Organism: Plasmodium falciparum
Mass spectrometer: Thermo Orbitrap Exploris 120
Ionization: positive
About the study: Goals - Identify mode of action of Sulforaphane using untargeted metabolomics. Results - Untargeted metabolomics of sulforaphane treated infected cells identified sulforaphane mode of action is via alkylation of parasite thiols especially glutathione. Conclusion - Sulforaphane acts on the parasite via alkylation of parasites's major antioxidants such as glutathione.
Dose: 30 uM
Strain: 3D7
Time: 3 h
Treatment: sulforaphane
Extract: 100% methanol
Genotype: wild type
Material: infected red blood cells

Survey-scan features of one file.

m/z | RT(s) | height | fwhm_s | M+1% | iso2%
698.340 | 195 | 1.1e6 | 16 | - | -
729.566 | 195 | 1.1e6 | 14 | - | -
654.314 | 195 | 9.3e5 | 7 | - | -
691.510 | 195 | 9.2e5 | 26 | - | -
454.293 | 195 | 6.1e5 | 15 | - | -
251.185 | 196 | 2.5e6 | 15 | - | -
761.542 | 196 | 2.1e6 | 16 | - | -
760.513 | 196 | 1.4e6 | 15 | - | -
649.912 | 196 | 1.2e6 | 6 | - | -
661.197 | 196 | 1.0e6 | 7 | - | -
700.218 | 196 | 9.2e5 | 6 | - | -
667.120 | 196 | 9.1e5 | 9 | - | -
649.710 | 196 | 8.1e5 | 9 | - | -
707.046 | 196 | 7.3e5 | 9 | - | -
684.731 | 196 | 6.8e5 | 11 | - | -
481.349 | 196 | 4.9e5 | 10 | - | -
698.039 | 196 | 4.7e5 | 7 | - | -
90.067 | 197 | 1.2e6 | 12 | - | -
641.740 | 197 | 8.6e5 | 12 | - | -
720.008 | 197 | 5.0e5 | 6 | - | -
190.148 | 197 | 4.5e5 | 6 | - | -
87.177 | 198 | 2.6e6 | 14 | - | -
81.045 | 198 | 2.3e6 | 81 | - | -
226.180 | 198 | 1.9e6 | 8 | - | -
244.191 | 198 | 1.8e6 | 7 | - | -
758.224 | 198 | 8.8e5 | 14 | - | -
711.448 | 199 | 1.1e6 | 21 | - | -
482.361 | 199 | 1.1e6 | 21 | - | -
718.594 | 199 | 1.1e6 | 19 | - | -
662.918 | 199 | 9.9e5 | 8 | - | -
668.149 | 199 | 7.4e5 | 5 | - | -
632.400 | 200 | 1.3e6 | 5 | - | -
761.647 | 200 | 1.2e6 | 11 | - | -
707.246 | 200 | 8.8e5 | 7 | - | -
862.663 | 200 | 3.5e5 | 8 | - | -
466.329 | 201 | 1.2e6 | 21 | - | -
715.117 | 201 | 1.1e6 | 5 | - | -
632.492 | 201 | 7.9e5 | 7 | - | -
660.326 | 201 | 6.1e5 | 11 | - | -
702.643 | 201 | 1.1e6 | 6 | - | -
652.231 | 201 | 8.5e5 | 7 | - | -
237.170 | 201 | 7.8e5 | 9 | - | -
216.196 | 201 | 7.0e5 | 5 | - | -
729.457 | 201 | 6.7e5 | 5 | - | -
301.118 | 201 | 5.2e5 | 4 | - | -
452.314 | 201 | 4.4e5 | 9 | - | -
696.538 | 202 | 2.4e6 | 9 | 46 | -
453.845 | 202 | 1.6e6 | 14 | - | -
388.254 | 202 | 1.5e6 | 5 | - | -
75.613 | 202 | 1.0e6 | 10 | - | -
315.134 | 202 | 9.8e5 | 6 | - | -
680.930 | 202 | 7.2e5 | 4 | - | -
592.346 | 202 | 6.4e5 | 4 | - | -
432.280 | 202 | 5.8e5 | 8 | - | -
676.026 | 203 | 2.3e6 | 5 | - | -
662.817 | 203 | 1.3e6 | 4 | - | -
671.824 | 203 | 1.3e6 | 6 | - | -
212.164 | 203 | 1.3e6 | 4 | - | -
193.143 | 203 | 1.2e6 | 4 | - | -
656.415 | 203 | 9.5e5 | 5 | - | -
720.232 | 203 | 5.8e5 | 10 | - | -
705.222 | 203 | 4.7e5 | 5 | - | -
824.615 | 203 | 4.0e5 | 7 | - | -
283.175 | 204 | 2.7e6 | 4 | - | -
413.288 | 204 | 2.2e6 | 4 | 50 | -
371.265 | 204 | 1.7e6 | 4 | - | -
242.102 | 204 | 1.3e6 | 4 | - | -
327.202 | 204 | 9.8e5 | 4 | - | -
387.036 | 204 | 6.6e5 | 8 | - | -
690.545 | 204 | 6.3e5 | 10 | - | -
355.223 | 205 | 2.4e6 | 4 | - | -
526.373 | 205 | 6.7e5 | 7 | - | -
349.274 | 205 | 5.6e5 | 4 | - | -
755.542 | 206 | 8.2e5 | 19 | - | -
300.290 | 206 | 7.1e5 | 28 | - | -
758.616 | 206 | 6.4e5 | 5 | - | -
760.681 | 206 | 6.1e5 | 8 | - | -
190.146 | 206 | 5.1e5 | 27 | - | -
195.123 | 207 | 1.0e6 | 32 | - | -
199.180 | 207 | 4.2e5 | 5 | - | -
678.507 | 207 | 3.8e5 | 5 | - | -
761.672 | 207 | 3.6e5 | 4 | - | -
117.138 | 208 | 1.1e6 | 8 | - | -
632.525 | 208 | 8.7e5 | 25 | - | -
356.273 | 208 | 6.6e5 | 8 | - | -
749.532 | 208 | 6.3e5 | 15 | - | -
539.522 | 208 | 4.3e5 | 11 | - | -
82.281 | 208 | 3.5e5 | 45 | - | -
80.037 | 208 | 3.4e5 | 13 | - | -
788.675 | 209 | 1.1e6 | 11 | - | -
810.529 | 209 | 9.3e5 | 22 | - | -
259.165 | 209 | 7.3e5 | 12 | - | -
538.520 | 209 | 7.1e5 | 24 | - | -
226.180 | 209 | 4.5e5 | 6 | - | -
760.463 | 209 | 4.4e5 | 5 | - | -
840.637 | 209 | 4.4e5 | 7 | - | -
635.544 | 210 | 1.2e6 | 44 | - | -
79.838 | 210 | 9.0e5 | 9 | - | -
771.608 | 210 | 6.9e5 | 63 | - | -
90.291 | 210 | 5.4e5 | 28 | - | -
760.719 | 210 | 5.2e5 | 7 | - | -
209.165 | 210 | 4.5e5 | 10 | - | -
166.086 | 210 | 4.4e5 | 4 | - | -
179.039 | 210 | 4.2e5 | 12 | - | -
85.172 | 210 | 3.7e5 | 16 | - | -
78.505 | 210 | 3.6e5 | 17 | - | -
730.594 | 211 | 1.1e6 | 16 | - | -
348.773 | 211 | 1.1e6 | 15 | - | -
756.590 | 211 | 8.4e5 | 33 | - | -
777.563 | 211 | 7.2e5 | 26 | - | -
603.535 | 211 | 6.8e5 | 26 | - | -
87.177 | 212 | 2.8e6 | 7 | - | -
81.731 | 212 | 2.1e6 | 87 | - | -
717.590 | 212 | 1.6e6 | 57 | - | -
718.573 | 212 | 9.5e5 | 72 | 72 | -
84.844 | 212 | 6.3e5 | 88 | - | -
787.557 | 212 | 6.1e5 | 8 | - | -
190.148 | 212 | 5.6e5 | 47 | - | -
472.357 | 212 | 4.1e5 | 15 | - | -
733.590 | 212 | 4.1e5 | 28 | - | -
724.528 | 212 | 2.1e6 | 52 | - | -
801.619 | 212 | 1.5e6 | 22 | - | -
658.541 | 212 | 1.2e6 | 19 | - | -
836.544 | 212 | 1.0e6 | 31 | 47 | -
790.537 | 212 | 3.9e5 | 9 | - | -
660.557 | 213 | 2.8e6 | 61 | - | -
770.604 | 213 | 1.5e6 | 23 | - | -
213.098 | 213 | 1.5e6 | 21 | - | -
203.081 | 213 | 1.1e6 | 56 | - | -
212.092 | 213 | 8.5e5 | 21 | - | -
687.576 | 213 | 8.1e5 | 25 | - | -
759.224 | 213 | 4.1e5 | 12 | - | -
776.559 | 214 | 1.3e6 | 79 | - | -
760.669 | 214 | 1.1e6 | 39 | - | -
767.579 | 214 | 6.1e5 | 20 | - | -
383.331 | 214 | 5.1e5 | 28 | - | -
729.564 | 214 | 5.0e5 | 11 | - | -
186.124 | 214 | 4.9e5 | 21 | - | -
338.342 | 214 | 4.8e5 | 7 | - | -
634.541 | 215 | 2.9e6 | 51 | - | -
705.590 | 215 | 2.3e6 | 15 | 66 | -
203.085 | 215 | 1.8e6 | 111 | - | -
690.507 | 215 | 1.8e6 | 110 | - | -
758.606 | 215 | 1.6e6 | 8 | - | -
90.067 | 215 | 1.2e6 | 11 | - | -
87.288 | 215 | 1.0e6 | 19 | - | -
577.519 | 215 | 9.6e5 | 14 | - | -
339.289 | 215 | 6.4e5 | 10 | - | -
726.544 | 215 | 5.5e5 | 25 | - | -
748.614 | 215 | 4.1e5 | 25 | - | -
752.525 | 216 | 5.2e5 | 35 | - | -
794.590 | 216 | 4.8e5 | 12 | - | -
349.274 | 216 | 4.5e5 | 13 | - | -
90.403 | 216 | 3.3e5 | 73 | - | -
760.643 | 217 | 2.4e6 | 70 | - | -
792.553 | 217 | 1.8e6 | 78 | - | -
788.567 | 217 | 1.5e6 | 15 | - | -
414.235 | 217 | 7.7e5 | 14 | - | -
748.612 | 217 | 4.8e5 | 35 | - | -
80.062 | 217 | 2.6e5 | 7 | - | -
732.588 | 218 | 7.0e5 | 8 | - | -
90.291 | 218 | 5.8e5 | 8 | - | -
760.708 | 218 | 5.0e5 | 22 | - | -
203.139 | 218 | 4.3e5 | 43 | - | -
840.705 | 218 | 2.7e5 | 8 | - | -
738.582 | 220 | 5.3e5 | 9 | - | -
760.449 | 220 | 3.0e5 | 7 | - | -
838.560 | 221 | 9.5e5 | 20 | - | -
82.505 | 221 | 3.7e5 | 34 | - | -
100.112 | 221 | 3.6e5 | 25 | - | -
190.399 | 221 | 2.8e5 | 13 | - | -
87.177 | 222 | 2.2e6 | 4 | - | -
90.067 | 222 | 1.2e6 | 7 | - | -
786.562 | 222 | 1.1e6 | 18 | - | -
725.532 | 222 | 9.5e5 | 46 | - | -
762.531 | 222 | 7.8e5 | 72 | - | -
809.654 | 222 | 6.7e5 | 86 | - | -
633.528 | 222 | 5.6e5 | 23 | - | -
786.538 | 222 | 5.5e5 | 59 | - | -
659.545 | 222 | 4.8e5 | 37 | - | -
81.842 | 222 | 4.5e5 | 58 | - | -
837.546 | 222 | 3.9e5 | 13 | - | -
971.672 | 222 | 3.3e5 | 7 | - | -
166.086 | 222 | 3.1e5 | 21 | - | -
172.133 | 222 | 2.8e5 | 7 | - | -
610.541 | 222 | 1.8e6 | 60 | 42 | -
795.611 | 222 | 6.8e5 | 37 | - | -
276.196 | 222 | 4.4e5 | 9 | - | -
684.556 | 222 | 4.1e5 | 6 | - | -
402.268 | 222 | 3.1e5 | 6 | - | -
539.523 | 222 | 2.7e5 | 5 | - | -
767.562 | 223 | 6.0e5 | 27 | - | -
520.509 | 223 | 4.2e5 | 26 | - | -
760.463 | 223 | 4.1e5 | 5 | - | -
732.588 | 224 | 6.4e5 | 11 | - | -
704.560 | 224 | 4.7e5 | 49 | - | -
760.474 | 225 | 7.2e5 | 5 | - | -
608.525 | 225 | 6.3e5 | 11 | - | -
686.202 | 226 | 6.0e5 | 44 | - | -
614.563 | 226 | 3.7e5 | 7 | - | -
358.368 | 227 | 1.4e6 | 56 | 31 | -
788.675 | 227 | 1.3e6 | 5 | - | -
761.647 | 227 | 1.1e6 | 35 | - | -
729.563 | 227 | 5.0e5 | 8 | - | -
92.958 | 227 | 4.2e5 | 55 | - | -
85.843 | 227 | 3.2e5 | 34 | - | -
145.097 | 227 | 2.6e5 | 9 | - | -
87.177 | 228 | 2.0e6 | 10 | - | -
87.848 | 228 | 1.3e6 | 45 | - | -
90.067 | 228 | 1.1e6 | 5 | - | -
79.838 | 228 | 1.0e6 | 22 | - | -
178.144 | 228 | 4.0e5 | 34 | - | -
647.617 | 228 | 3.7e5 | 7 | - | -
604.538 | 228 | 2.6e5 | 6 | - | -
751.548 | 229 | 1.2e6 | 46 | - | -
760.682 | 229 | 8.8e5 | 10 | - | -
760.734 | 229 | 5.7e5 | 16 | - | -
452.322 | 229 | 5.1e5 | 31 | - | -
664.588 | 229 | 4.8e5 | 16 | - | -
80.037 | 229 | 3.7e5 | 12 | - | -
760.220 | 229 | 3.5e5 | 12 | - | -
93.070 | 229 | 2.4e5 | 17 | - | -
760.488 | 230 | 7.8e5 | 4 | - | -
190.399 | 230 | 3.1e5 | 38 | - | -
734.527 | 231 | 7.6e5 | 36 | - | -
472.357 | 231 | 5.4e5 | 25 | - | -
758.616 | 232 | 4.1e5 | 7 | - | -
779.578 | 232 | 8.2e5 | 76 | - | -
85.395 | 232 | 3.3e5 | 69 | - | -
146.980 | 233 | 5.3e5 | 10 | - | -
840.705 | 233 | 5.1e5 | 12 | - | -
783.638 | 233 | 4.3e5 | 52 | - | -
625.236 | 233 | 3.3e5 | 6 | - | -
758.606 | 234 | 1.6e6 | 50 | - | -
90.067 | 234 | 1.1e6 | 6 | - | -
720.589 | 234 | 9.4e5 | 68 | - | -
82.729 | 234 | 5.6e5 | 90 | - | -
748.616 | 234 | 4.5e5 | 13 | - | -
83.177 | 234 | 2.5e5 | 26 | - | -
471.354 | 235 | 1.5e6 | 47 | - | -
82.733 | 235 | 4.0e5 | 58 | - | -
734.614 | 237 | 6.5e5 | 98 | - | -
633.528 | 237 | 4.1e5 | 19 | - | -
79.838 | 238 | 1.2e6 | 8 | - | -
90.067 | 238 | 1.0e6 | 8 | - | -
90.291 | 238 | 6.8e5 | 13 | - | -
748.616 | 238 | 4.9e5 | 8 | - | -
842.718 | 238 | 4.2e5 | 6 | - | -
752.526 | 238 | 3.7e5 | 9 | - | -
199.181 | 238 | 3.1e5 | 7 | - | -
604.538 | 239 | 5.8e5 | 16 | - | -
837.546 | 239 | 5.4e5 | 16 | - | -
729.564 | 239 | 5.3e5 | 34 | - | -
624.557 | 239 | 3.1e5 | 15 | - | -
761.542 | 240 | 2.2e6 | 21 | - | -
705.590 | 240 | 1.8e6 | 6 | - | -
171.113 | 240 | 1.8e6 | 75 | - | -
118.086 | 240 | 1.4e6 | 99 | - | -
686.572 | 240 | 1.3e6 | 65 | - | -
777.609 | 240 | 1.1e6 | 33 | - | -
757.594 | 240 | 5.6e5 | 40 | - | -
735.629 | 240 | 4.8e5 | 6 | - | -
70.953 | 240 | 4.2e5 | 9 | - | -
767.580 | 240 | 3.2e5 | 13 | - | -
222.112 | 240 | 3.0e5 | 20 | - | -
753.562 | 241 | 2.3e6 | 87 | - | -
747.607 | 241 | 1.9e6 | 102 | - | -
86.067 | 241 | 1.9e6 | 123 | - | -
786.553 | 241 | 1.3e6 | 109 | - | -
82.953 | 241 | 1.1e6 | 36 | - | -
86.953 | 241 | 8.3e5 | 20 | - | -
755.543 | 241 | 4.4e5 | 37 | - | -
684.556 | 241 | 4.2e5 | 20 | - | -
733.591 | 241 | 3.6e5 | 26 | - | -
800.617 | 242 | 2.3e6 | 89 | - | -
662.572 | 242 | 2.0e6 | 63 | - | -
839.634 | 242 | 9.4e5 | 62 | - | -
810.653 | 242 | 6.6e5 | 32 | - | -
166.089 | 242 | 6.2e5 | 25 | - | -
168.123 | 242 | 3.1e5 | 8 | - | -
661.559 | 243 | 1.3e6 | 44 | - | -
72.081 | 243 | 1.1e6 | 104 | - | -
692.523 | 243 | 5.4e5 | 16 | - | -
758.627 | 243 | 5.4e5 | 22 | - | -
789.680 | 243 | 3.6e5 | 6 | - | -
89.071 | 243 | 3.0e5 | 19 | - | -
313.274 | 243 | 2.9e5 | 6 | - | -
760.500 | 243 | 1.1e6 | 17 | - | -
732.588 | 243 | 7.6e5 | 31 | - | -
797.625 | 243 | 6.2e5 | 88 | - | -
788.526 | 243 | 4.7e5 | 15 | - | -
737.578 | 244 | 2.2e6 | 100 | - | -
86.179 | 244 | 7.4e5 | 119 | - | -
151.096 | 244 | 6.4e5 | 33 | - | -
748.616 | 244 | 5.0e5 | 11 | - | -
330.337 | 244 | 3.8e5 | 60 | - | -
740.555 | 244 | 2.6e5 | 14 | - | -
613.560 | 245 | 1.5e6 | 45 | - | -
214.091 | 245 | 9.6e5 | 45 | - | -
789.581 | 245 | 6.8e5 | 15 | - | -
95.060 | 245 | 6.1e5 | 27 | - | -
113.107 | 245 | 5.6e5 | 48 | - | -
824.616 | 245 | 3.9e5 | 9 | - | -
828.705 | 245 | 3.3e5 | 7 | - | -
664.588 | 246 | 6.2e5 | 16 | - | -
605.550 | 246 | 5.5e5 | 57 | - | -
814.558 | 246 | 4.4e5 | 18 | - | -
839.564 | 246 | 3.8e5 | 9 | - | -
745.622 | 246 | 3.0e5 | 7 | - | -
637.560 | 247 | 2.4e6 | 45 | - | -
761.529 | 247 | 9.2e5 | 9 | - | -
689.592 | 247 | 5.6e5 | 21 | - | -
792.575 | 247 | 3.8e5 | 13 | - | -
761.552 | 248 | 1.8e6 | 12 | - | -
788.578 | 248 | 1.7e6 | 17 | - | -
773.626 | 248 | 1.1e6 | 93 | - | -
786.562 | 248 | 8.3e5 | 34 | - | -
90.291 | 248 | 6.2e5 | 16 | - | -
804.638 | 248 | 5.0e5 | 27 | - | -
520.509 | 248 | 2.8e5 | 11 | - | -
224.128 | 251 | 6.8e5 | 68 | - | -
79.950 | 251 | 4.8e5 | 89 | - | -
782.603 | 251 | 3.9e5 | 16 | - | -
343.198 | 251 | 3.3e5 | 7 | - | -
117.139 | 252 | 2.3e6 | 101 | - | -
90.067 | 252 | 9.6e5 | 8 | - | -
761.517 | 252 | 7.2e5 | 32 | - | -
162.149 | 252 | 4.4e5 | 89 | - | -
759.224 | 252 | 4.0e5 | 11 | - | -
84.845 | 252 | 3.9e5 | 72 | - | -
624.557 | 252 | 2.5e5 | 10 | - | -
184.073 | 253 | 1.7e6 | 16 | - | -
761.634 | 253 | 1.6e6 | 31 | - | -
778.574 | 253 | 1.6e6 | 78 | - | -
79.838 | 253 | 1.2e6 | 47 | - | -
646.614 | 253 | 1.1e6 | 47 | - | -
688.587 | 253 | 1.0e6 | 32 | - | -
663.575 | 253 | 1.0e6 | 43 | - | -
641.592 | 253 | 9.8e5 | 43 | - | -
734.527 | 253 | 6.6e5 | 16 | - | -
738.582 | 253 | 3.6e5 | 37 | - | -
880.592 | 253 | 3.2e5 | 11 | - | -
822.637 | 253 | 3.9e5 | 16 | - | -
788.567 | 254 | 2.3e6 | 21 | 51 | -
787.557 | 254 | 5.3e5 | 14 | - | -
794.590 | 254 | 4.6e5 | 25 | - | -
145.097 | 254 | 3.4e5 | 11 | - | -
759.610 | 255 | 7.5e5 | 18 | - | -
971.673 | 255 | 3.6e5 | 11 | - | -
104.071 | 256 | 7.2e5 | 67 | - | -
624.236 | 256 | 4.8e5 | 20 | - | -
630.618 | 256 | 4.0e5 | 6 | - | -
383.331 | 256 | 2.8e5 | 9 | - | -
752.527 | 256 | 2.7e5 | 8 | - | -
814.558 | 257 | 4.7e5 | 10 | - | -
190.147 | 257 | 4.6e5 | 8 | - | -
428.374 | 257 | 3.2e5 | 19 | - | -
239.139 | 257 | 2.4e5 | 8 | - | -
112.087 | 258 | 6.3e5 | 23 | - | -
758.626 | 258 | 4.2e5 | 23 | - | -
183.160 | 258 | 3.5e5 | 12 | - | -
187.127 | 258 | 3.5e5 | 8 | - | -
197.156 | 258 | 2.8e5 | 31 | - | -
79.021 | 259 | 2.7e6 | 9 | - | -
815.637 | 259 | 1.5e6 | 97 | - | -
880.592 | 259 | 3.2e5 | 24 | - | -
74.096 | 260 | 5.8e5 | 13 | - | -
128.071 | 260 | 4.5e5 | 20 | - | -
772.621 | 261 | 2.7e6 | 105 | - | -
705.590 | 261 | 1.4e6 | 31 | - | -
754.575 | 261 | 5.8e5 | 24 | - | -
717.563 | 261 | 5.4e5 | 26 | - | -
760.474 | 261 | 5.0e5 | 4 | - | -
166.089 | 261 | 4.5e5 | 78 | - | -
190.148 | 261 | 4.0e5 | 24 | - | -
313.274 | 261 | 3.5e5 | 25 | - | -
749.532 | 261 | 3.1e5 | 16 | - | -
795.611 | 262 | 3.5e5 | 24 | - | -
822.636 | 262 | 3.2e5 | 19 | - | -
131.118 | 262 | 2.7e5 | 29 | - | -
87.177 | 263 | 1.1e6 | 28 | - | -
765.608 | 263 | 5.2e5 | 39 | - | -
781.594 | 264 | 8.7e5 | 52 | - | -
748.619 | 264 | 6.0e5 | 19 | - | -
732.589 | 264 | 5.8e5 | 28 | - | -
83.064 | 264 | 3.8e5 | 26 | - | -
788.567 | 264 | 1.8e6 | 13 | - | -
87.848 | 264 | 1.7e6 | 79 | - | -
84.734 | 264 | 6.2e5 | 83 | - | -
90.291 | 264 | 5.8e5 | 7 | - | -
755.576 | 264 | 4.1e5 | 24 | - | -
133.133 | 265 | 3.6e5 | 16 | - | -
760.526 | 266 | 1.5e6 | 29 | - | -
819.666 | 266 | 6.5e5 | 56 | - | -
620.598 | 266 | 4.5e5 | 50 | - | -
782.604 | 266 | 4.2e5 | 18 | - | -
840.642 | 266 | 3.9e5 | 7 | - | -
222.112 | 266 | 2.7e5 | 9 | - | -
274.274 | 266 | 2.6e5 | 6 | - | -
647.617 | 267 | 6.7e5 | 50 | - | -
